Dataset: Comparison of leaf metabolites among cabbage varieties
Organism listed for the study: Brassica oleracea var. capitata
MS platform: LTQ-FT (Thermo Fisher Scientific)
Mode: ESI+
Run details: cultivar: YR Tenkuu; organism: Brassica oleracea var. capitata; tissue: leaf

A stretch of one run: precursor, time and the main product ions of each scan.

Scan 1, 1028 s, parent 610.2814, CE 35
578.322:10 577.274:22 449.235:26 448.216:100 436.244:12 434.189:3 398.257:29 397.267:100 369.313:3 368.209:12 366.261:5 365.185:12 236.228:7 195.087:14

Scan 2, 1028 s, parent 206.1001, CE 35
189.040:100

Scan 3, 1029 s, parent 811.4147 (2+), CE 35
1223.618:3 1222.533:8 1221.548:8 1166.571:6 1165.469:17 1164.506:25 1066.641:7 1065.485:10 995.468:4 994.441:7 801.642:8 794.149:9 793.214:12 788.949:7 788.161:27 737.924:4 737.022:100 736.273:81 728.174:7 723.515:6 722.697:19 681.464:4 680.487:52 679.815:41 671.383:4 666.957:3 666.120:20 456.394:5 308.236:4

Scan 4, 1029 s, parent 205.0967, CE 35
188.071:100

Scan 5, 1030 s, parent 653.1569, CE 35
625.430:5 620.464:3 607.346:100 573.334:5 572.580:22 561.977:9 487.035:12 473.014:15 449.005:6 441.195:4 381.119:9 368.847:4 319.367:4 302.222:3 295.361:6 207.039:12 205.113:10

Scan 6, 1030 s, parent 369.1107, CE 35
207.068:100

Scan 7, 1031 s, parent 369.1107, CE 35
207.073:100 130.140:4

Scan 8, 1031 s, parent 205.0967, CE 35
188.092:100

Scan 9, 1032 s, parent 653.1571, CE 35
635.404:26 621.356:25 620.294:26 607.364:100 571.732:9 531.103:7 522.158:5 487.119:35 485.159:8 472.808:31 436.211:5 431.312:4 422.276:14 414.065:6 393.239:13 366.341:19 334.173:17 316.194:6

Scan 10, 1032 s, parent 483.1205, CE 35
465.275:100 455.383:14 401.332:47 395.268:7 393.212:5 340.039:8 321.075:15 320.074:26 319.290:5 241.160:6 229.292:6

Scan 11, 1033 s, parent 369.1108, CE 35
207.182:100 130.072:4

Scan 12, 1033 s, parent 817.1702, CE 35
780.961:4 743.423:100 735.379:15 719.541:10 701.456:8 686.128:16 678.399:10 665.061:33 607.334:5 598.402:3 543.719:12 487.056:11 369.427:16

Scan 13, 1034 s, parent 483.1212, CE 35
465.288:17 454.927:100 442.160:19 325.082:18 321.293:83 256.152:57 245.222:70 227.226:27 193.155:13

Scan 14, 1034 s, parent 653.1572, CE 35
634.678:7 625.515:4 621.339:9 620.608:33 607.184:100 572.220:14 491.296:7 487.134:17 471.060:7 440.978:4 440.102:10 422.344:6 409.234:10 408.413:7 303.088:12 245.231:4

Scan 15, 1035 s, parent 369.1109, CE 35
207.054:100

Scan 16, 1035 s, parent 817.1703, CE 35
794.000:53 785.518:100 773.395:40 743.482:79 734.824:53 719.017:33 689.105:31 686.942:70 667.341:38 654.818:14 566.451:10 557.233:30 553.227:98 552.176:48 472.456:19 470.419:18 456.415:38 372.237:35 353.277:40 285.139:21

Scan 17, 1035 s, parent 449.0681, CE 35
415.405:8 403.002:8 401.026:6 369.076:80 362.145:6 315.108:4 287.190:5 207.146:100 196.186:5 144.100:3 130.016:6

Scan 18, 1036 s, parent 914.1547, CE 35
826.487:72 772.557:27 671.824:100 562.480:26 543.578:25

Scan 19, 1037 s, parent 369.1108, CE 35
207.076:100 130.171:4

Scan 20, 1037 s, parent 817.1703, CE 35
808.582:21 799.891:14 792.636:18 786.382:83 758.251:14 743.283:50 742.299:21 698.259:26 696.091:5 686.840:100 661.720:40 655.070:18 604.912:5 586.352:20 467.510:8 466.839:5 456.392:10 454.907:9 338.937:12

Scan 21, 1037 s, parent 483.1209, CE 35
465.066:100 425.743:15 415.309:4 354.062:9 321.026:14 320.366:39 303.137:10 278.961:4 254.284:7

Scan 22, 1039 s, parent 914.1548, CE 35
867.025:87 856.608:63 836.437:57 820.443:94 797.546:37 491.362:100

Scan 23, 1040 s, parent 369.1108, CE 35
207.095:100

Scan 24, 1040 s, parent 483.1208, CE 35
474.978:11 474.014:15 466.016:17 465.178:77 442.067:26 390.685:10 373.877:12 368.711:3 321.120:100 320.152:35 283.247:23 177.090:4

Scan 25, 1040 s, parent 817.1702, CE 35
798.308:10 794.961:9 790.396:36 771.398:3 750.444:3 745.081:14 743.404:37 742.381:52 729.512:43 704.984:19 686.913:100 680.330:11 678.393:23 673.219:13 639.516:13 559.253:5 537.058:4 515.046:15 485.164:15 441.429:5 440.005:17 408.257:16 353.805:8 349.191:15 346.036:6

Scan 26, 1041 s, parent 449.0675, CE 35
440.189:7 431.053:16 419.136:8 413.211:4 407.266:11 405.380:6 403.142:5 386.056:10 385.367:3 383.354:4 372.995:4 368.941:32 349.334:4 315.163:11 300.994:4 287.005:17 272.304:4 268.980:4 262.855:9 258.898:10 236.278:6 207.056:100 196.072:13 195.149:17 181.995:4 177.177:6 174.160:10 173.040:8 162.134:9 129.894:7

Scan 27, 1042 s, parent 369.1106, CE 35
207.092:100 130.105:5

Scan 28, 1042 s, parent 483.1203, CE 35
465.917:28 465.142:100 459.857:15 457.346:8 453.047:5 442.019:28 437.078:6 422.917:7 399.453:12 394.016:8 368.967:7 339.044:9 321.138:47 320.179:20 311.250:7 284.223:3 269.224:7 257.289:5 247.054:7 147.042:4

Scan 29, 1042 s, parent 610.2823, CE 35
592.333:4 578.304:10 577.303:23 449.294:27 448.248:100 437.237:4 436.210:14 398.225:29 397.234:100 368.187:10 366.330:6 365.287:13 236.194:7 195.131:15 174.165:3

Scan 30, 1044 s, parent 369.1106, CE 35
207.104:100

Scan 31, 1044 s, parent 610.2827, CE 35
592.265:4 578.341:8 577.275:25 449.198:25 448.193:100 436.109:13 434.288:3 398.245:27 397.240:97 368.105:11 366.224:5 365.217:11 236.159:7 195.069:15

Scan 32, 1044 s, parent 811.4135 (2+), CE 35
1222.676:7 1221.601:6 1166.559:4 1165.589:11 1164.527:14 1066.454:5 1065.549:7 995.530:3 994.432:3 802.145:3 793.870:6 793.126:5 788.490:16 787.793:7 737.491:24 736.655:100 727.811:4 722.743:14 681.372:3 680.454:33 679.802:26 666.127:14 456.251:3

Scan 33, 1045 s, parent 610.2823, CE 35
592.346:4 578.371:13 577.233:24 449.188:26 448.186:97 437.217:4 436.211:14 398.216:32 397.233:100 368.241:12 366.319:5 365.261:11 236.207:7 195.165:15 174.166:3

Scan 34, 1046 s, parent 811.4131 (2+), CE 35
1222.567:7 1221.527:7 1166.687:4 1165.536:13 1164.643:15 1066.463:6 1065.450:6 995.425:4 994.366:4 801.991:4 793.584:13 789.136:6 788.255:22 737.553:28 736.664:100 728.456:3 727.667:4 723.049:10 722.432:9 680.957:11 680.171:50 671.680:3 666.288:15 308.170:3

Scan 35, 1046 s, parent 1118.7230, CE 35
669.130:100

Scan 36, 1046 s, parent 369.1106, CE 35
207.098:100

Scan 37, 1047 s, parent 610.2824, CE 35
578.385:11 577.288:21 449.192:27 448.200:100 437.276:3 436.224:11 398.331:25 397.280:97 368.211:11 366.275:5 365.229:12 236.258:7 195.111:14

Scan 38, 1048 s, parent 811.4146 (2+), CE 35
1222.592:5 1221.535:6 1166.558:3 1165.594:11 1164.574:15 1066.570:3 1065.501:7 994.478:4 802.099:5 793.998:5 793.165:7 788.518:11 787.842:12 737.427:15 736.614:100 727.753:4 722.679:13 680.488:31 679.711:23 666.095:14

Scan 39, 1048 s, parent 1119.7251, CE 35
1100.984:48 1082.999:88 1054.890:36 671.057:100

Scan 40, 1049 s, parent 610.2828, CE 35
592.259:3 578.304:9 577.310:24 449.231:25 448.223:98 436.199:14 398.296:24 397.268:100 368.222:11 366.285:4 365.252:11 236.233:9 195.047:14 174.109:3
